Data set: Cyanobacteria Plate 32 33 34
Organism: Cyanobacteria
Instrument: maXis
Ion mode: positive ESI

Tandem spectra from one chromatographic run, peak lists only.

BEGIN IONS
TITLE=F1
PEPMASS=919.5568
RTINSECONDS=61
173.1254 53
448.2271 68
461.2318 48
475.2177 51
476.2212 65
477.2578 69
478.2669 69
491.2401 96
503.2439 45
504.2415 55
505.2550 66
506.2687 67
518.2282 256
519.2321 131
519.2659 93
521.2219 56
531.2402 65
535.2361 111
536.2403 94
537.2427 88
549.2433 91
550.2458 44
562.2529 48
563.2603 194
564.2729 139
565.2723 43
578.2872 143
591.2523 43
604.2629 42
609.2663 51
622.2755 190
623.2753 57
651.2753 44
653.2770 47
719.3384 87
919.5549 999
END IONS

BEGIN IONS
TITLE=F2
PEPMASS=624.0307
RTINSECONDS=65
289.9417 45
290.9258 35
353.9561 30
393.9722 54
455.9875 57
475.9936 62
477.9854 87
540.0041 103
558.0153 74
622.0297 999
END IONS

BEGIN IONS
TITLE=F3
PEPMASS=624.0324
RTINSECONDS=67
289.9474 38
331.9539 54
393.9688 72
413.9767 56
415.9693 72
455.9890 44
475.9908 68
477.9910 52
540.0033 111
558.0161 46
622.0281 999
624.0372 39
END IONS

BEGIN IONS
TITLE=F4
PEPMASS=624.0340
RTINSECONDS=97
269.9379 43
274.9295 32
289.9452 34
309.9483 30
311.9456 32
331.9533 31
351.9556 31
393.9703 61
413.9749 47
415.9715 33
455.9868 44
475.9922 66
477.9856 53
540.0035 145
558.0152 81
622.0280 999
624.0336 47
END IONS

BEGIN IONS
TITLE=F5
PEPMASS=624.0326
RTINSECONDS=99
290.9245 31
331.9565 33
393.9700 59
455.9890 36
475.9932 42
477.9873 42
540.0062 124
558.0171 34
622.0281 999
END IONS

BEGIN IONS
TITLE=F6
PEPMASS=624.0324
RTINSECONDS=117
287.9506 31
351.9578 32
393.9690 66
413.9754 35
415.9688 43
455.9847 43
475.9929 38
477.9882 36
540.0051 103
558.0167 51
622.0298 999
624.0264 31
END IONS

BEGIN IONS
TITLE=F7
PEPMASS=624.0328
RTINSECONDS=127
289.9437 43
351.9635 45
393.9713 77
413.9756 38
455.9890 53
475.9967 68
477.9877 32
540.0046 129
558.0134 62
622.0275 999
624.0323 33
END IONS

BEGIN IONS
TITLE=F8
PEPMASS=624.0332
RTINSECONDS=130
269.9359 36
331.9539 32
333.9460 30
351.9628 37
393.9732 62
413.9787 34
414.9708 36
415.9715 39
455.9859 46
475.9908 43
477.9883 48
540.0043 112
558.0189 72
622.0279 999
END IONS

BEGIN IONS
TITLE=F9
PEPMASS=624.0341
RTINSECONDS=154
289.9445 33
331.9536 40
351.9607 32
393.9698 48
413.9757 36
475.9941 49
477.9894 67
540.0044 121
558.0145 39
622.0273 999
END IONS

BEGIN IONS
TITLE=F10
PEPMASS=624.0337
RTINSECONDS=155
291.9335 47
331.9541 36
351.9581 44
393.9675 52
413.9734 55
415.9725 43
475.9939 42
477.9908 66
540.0037 144
558.0145 39
622.0291 999
624.0245 31
END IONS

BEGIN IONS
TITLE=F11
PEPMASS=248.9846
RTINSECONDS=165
140.0495 97
141.0546 38
161.0980 36
166.0508 45
167.0578 61
168.0680 988
169.0725 128
177.0862 33
183.0562 231
200.0567 56
246.9863 741
248.9852 999
END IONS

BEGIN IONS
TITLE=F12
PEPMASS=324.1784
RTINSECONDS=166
222.1066 133
247.0829 46
285.2792 47
306.1618 62
322.1524 51
324.1783 999
END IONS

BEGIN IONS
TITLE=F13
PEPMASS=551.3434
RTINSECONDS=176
98.0596 23
111.0468 37
112.0779 23
128.0702 271
129.0723 18
135.0440 13
140.0689 26
142.0833 15
146.0806 16
168.1386 20
169.1383 32
170.0806 19
180.1007 22
180.1350 15
186.1474 64
187.1514 13
207.1122 249
208.0972 340
209.0999 49
214.1432 109
225.1230 363
226.1239 44
246.1083 21
281.2265 15
299.2310 47
311.1961 27
327.2257 55
328.2339 20
420.2372 23
424.2792 46
438.2562 69
549.2459 15
551.3427 999
END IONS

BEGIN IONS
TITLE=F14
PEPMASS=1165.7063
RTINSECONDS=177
460.2372 106
587.3403 999
588.3446 408
589.3471 60
601.3568 879
602.3597 273
603.3602 71
604.3589 31
END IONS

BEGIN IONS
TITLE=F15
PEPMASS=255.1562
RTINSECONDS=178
172.0940 296
189.1207 156
253.1431 229
255.1559 999
END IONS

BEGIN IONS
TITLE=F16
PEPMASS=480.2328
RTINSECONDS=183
100.1119 408
101.1137 32
128.1048 17
131.0460 15
153.0116 88
188.0526 430
189.0553 78
190.0470 41
190.0876 16
205.0777 26
216.0713 18
222.1297 22
231.0569 15
244.0639 34
248.1569 19
276.1587 22
335.1183 66
336.1277 16
353.1321 350
354.1349 73
355.1309 37
363.1154 98
364.1177 34
413.2776 17
430.2841 13
462.2244 28
466.3143 15
477.1292 21
478.2087 16
478.2712 34
480.2306 999
END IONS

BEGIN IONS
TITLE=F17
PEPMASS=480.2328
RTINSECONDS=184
100.1126 402
101.1148 20
153.0120 93
186.0374 16
188.0533 496
189.0557 71
190.0483 24
244.0650 33
335.1219 58
336.1224 18
353.1317 361
354.1339 68
363.1149 67
364.1174 20
480.2320 999
END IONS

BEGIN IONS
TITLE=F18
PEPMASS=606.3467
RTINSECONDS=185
100.1124 999
101.1159 74
241.1913 823
242.1942 125
402.2741 313
403.2764 109
606.3453 223
END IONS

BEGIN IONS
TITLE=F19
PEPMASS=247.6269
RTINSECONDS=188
114.1281 345
115.1309 58
131.0502 39
153.0115 88
160.1334 412
161.1360 40
173.0295 114
186.0373 44
188.0530 999
189.0556 130
190.0497 49
244.0657 56
END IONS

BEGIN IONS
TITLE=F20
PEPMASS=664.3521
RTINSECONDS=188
134.0957 65
142.0840 38
158.1128 39
168.1011 192
186.1129 175
214.1093 173
214.1432 485
215.1459 173
216.0995 71
271.2014 201
272.2000 35
293.1839 94
299.1964 999
300.2004 252
301.2093 51
426.2943 34
460.2805 577
461.2832 191
462.2799 34
664.3480 460
END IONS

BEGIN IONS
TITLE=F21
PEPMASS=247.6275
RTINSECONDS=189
114.1282 352
131.0497 32
153.0112 81
160.1333 359
161.1369 30
173.0301 131
186.0363 38
188.0531 999
189.0554 101
190.0486 57
244.0659 64
END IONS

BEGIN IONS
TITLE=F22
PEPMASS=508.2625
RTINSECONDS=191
114.1274 35
153.0116 72
174.1489 782
175.0735 30
175.1516 111
176.1295 46
188.0531 284
189.0566 35
335.1190 53
407.1440 48
508.2618 999
END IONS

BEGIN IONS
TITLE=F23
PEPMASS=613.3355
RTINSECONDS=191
156.0774 84
226.0850 70
252.0671 58
266.1134 144
356.1282 69
382.2469 90
410.2379 181
411.1859 66
439.2498 54
467.2234 67
469.2068 80
500.2506 83
552.2710 110
555.2548 60
594.2766 65
613.3339 999
END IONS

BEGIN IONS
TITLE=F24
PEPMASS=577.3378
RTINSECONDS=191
100.1116 42
114.0914 665
114.1274 162
115.0975 84
131.0500 62
134.0941 100
142.0856 810
143.0873 105
204.1008 93
208.1020 43
213.1600 999
214.1624 160
227.1750 99
365.1858 232
374.2437 77
464.2516 81
510.2737 98
511.2691 51
512.2659 92
574.2735 69
575.2739 99
577.3327 60
END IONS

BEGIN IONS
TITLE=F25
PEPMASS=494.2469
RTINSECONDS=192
114.1278 781
115.1304 64
121.1027 25
140.0515 30
152.0498 31
153.0114 81
161.1384 30
166.0682 24
188.0533 115
189.0538 51
260.1499 25
328.2114 28
335.1232 26
346.2206 265
347.2226 95
353.1305 46
492.2781 501
494.2478 999
END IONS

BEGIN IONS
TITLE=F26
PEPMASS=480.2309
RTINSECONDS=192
100.1125 266
101.1171 49
131.0479 38
153.0115 52
188.0543 307
189.0561 46
190.0511 34
227.1105 43
244.0641 50
276.1515 44
335.1221 86
336.1215 45
353.1327 344
354.1320 108
363.1176 70
365.1048 46
368.1914 30
462.2224 29
480.2319 999
END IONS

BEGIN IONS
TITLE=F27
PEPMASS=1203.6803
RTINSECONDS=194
613.3353 999
614.3390 367
615.3403 115
END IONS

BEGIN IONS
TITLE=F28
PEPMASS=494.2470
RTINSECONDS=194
114.1277 716
115.1303 64
128.0664 22
145.1036 35
153.0129 87
160.1320 49
186.0386 25
188.0529 207
244.0739 46
286.1445 25
335.1252 44
346.2204 91
492.2770 169
494.2480 999
END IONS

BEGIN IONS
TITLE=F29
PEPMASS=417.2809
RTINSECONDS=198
205.1593 139
255.1469 56
417.2800 999
END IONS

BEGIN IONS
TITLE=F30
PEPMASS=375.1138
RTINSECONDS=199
105.0692 49
109.0993 80
131.0838 38
145.1023 49
161.0943 36
331.2078 47
373.1995 79
373.2550 920
375.1131 999
END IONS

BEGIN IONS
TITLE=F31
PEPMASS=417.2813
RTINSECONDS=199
107.0828 100
145.0988 79
205.1577 152
415.1929 41
417.2816 999
END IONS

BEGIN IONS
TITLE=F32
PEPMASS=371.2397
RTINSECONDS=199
195.1115 360
369.2740 207
371.2396 999
END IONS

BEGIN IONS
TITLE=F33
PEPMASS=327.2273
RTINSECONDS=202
100.1122 203
132.1010 195
150.1206 213
168.1396 88
171.1111 55
173.0297 147
186.1483 175
188.0527 999
189.0535 52
190.0445 40
196.1330 365
197.1362 77
205.0794 387
206.0783 61
210.1476 129
211.0968 40
214.1429 721
215.1447 168
228.1677 63
247.1364 36
249.1852 63
259.2073 42
285.2791 94
299.2342 101
323.2361 40
325.2088 57
327.2284 438
END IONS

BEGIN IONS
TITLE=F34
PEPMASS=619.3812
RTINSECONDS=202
100.1136 44
114.1281 999
115.1309 137
255.2059 348
256.2054 71
289.9442 37
290.9258 33
329.9702 40
333.9521 33
373.9657 36
393.9747 34
413.9792 37
414.9604 36
455.9881 59
475.9937 75
477.9878 61
540.0070 159
558.0145 54
619.3773 42
END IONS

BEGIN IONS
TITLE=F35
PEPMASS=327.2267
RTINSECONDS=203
100.1133 184
120.0818 128
132.1022 166
150.1206 140
156.1057 132
164.1182 59
168.1386 346
169.1409 81
171.1156 55
173.0269 252
186.1488 248
188.0523 999
189.0552 219
196.1319 394
205.0799 569
207.0743 88
210.1493 271
214.1428 836
215.1442 119
216.1588 54
251.1645 72
284.1919 63
289.2115 79
299.2285 157
307.2315 102
323.2354 147
325.2002 98
327.2270 599
END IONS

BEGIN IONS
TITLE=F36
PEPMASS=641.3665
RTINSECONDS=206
114.1272 923
115.1301 181
160.1319 205
181.1316 169
183.1114 153
258.1479 280
281.1855 705
299.2321 737
300.2338 207
317.1844 308
327.2305 500
328.2272 298
375.1118 161
440.3138 755
542.2595 216
543.2769 193
641.3646 999
END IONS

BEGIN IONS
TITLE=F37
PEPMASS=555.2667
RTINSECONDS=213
109.1014 35
121.0639 69
149.0842 33
164.1057 527
165.1079 51
260.1630 108
303.1527 40
359.2535 41
417.2313 36
439.2192 231
440.2190 93
441.2283 40
553.2376 49
555.2677 999
END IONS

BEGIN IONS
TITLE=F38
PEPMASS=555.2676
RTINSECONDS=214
97.0662 25
121.0654 42
164.1071 409
165.1107 45
199.1084 18
221.0896 30
222.0950 13
260.1646 52
261.1713 22
288.1600 28
289.1634 13
296.1693 23
310.1384 18
311.1393 17
319.1636 48
335.1592 15
343.1648 33
417.2381 13
439.2203 200
440.2227 60
441.2284 13
555.2669 999
END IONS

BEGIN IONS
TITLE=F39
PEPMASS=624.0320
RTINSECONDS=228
540.0050 125
622.0288 999
622.1099 43
624.0302 37
END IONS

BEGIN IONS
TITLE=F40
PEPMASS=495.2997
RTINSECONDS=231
186.1129 18
223.1001 16
235.1007 307
236.1006 39
241.1101 38
253.1110 363
254.1128 77
255.1233 19
259.1220 22
265.1775 20
267.1279 228
268.1240 31
271.1210 391
272.1237 54
273.1391 32
285.1370 517
286.1406 69
287.1379 17
289.1329 35
303.1481 300
304.1523 37
463.2710 30
495.2993 999
END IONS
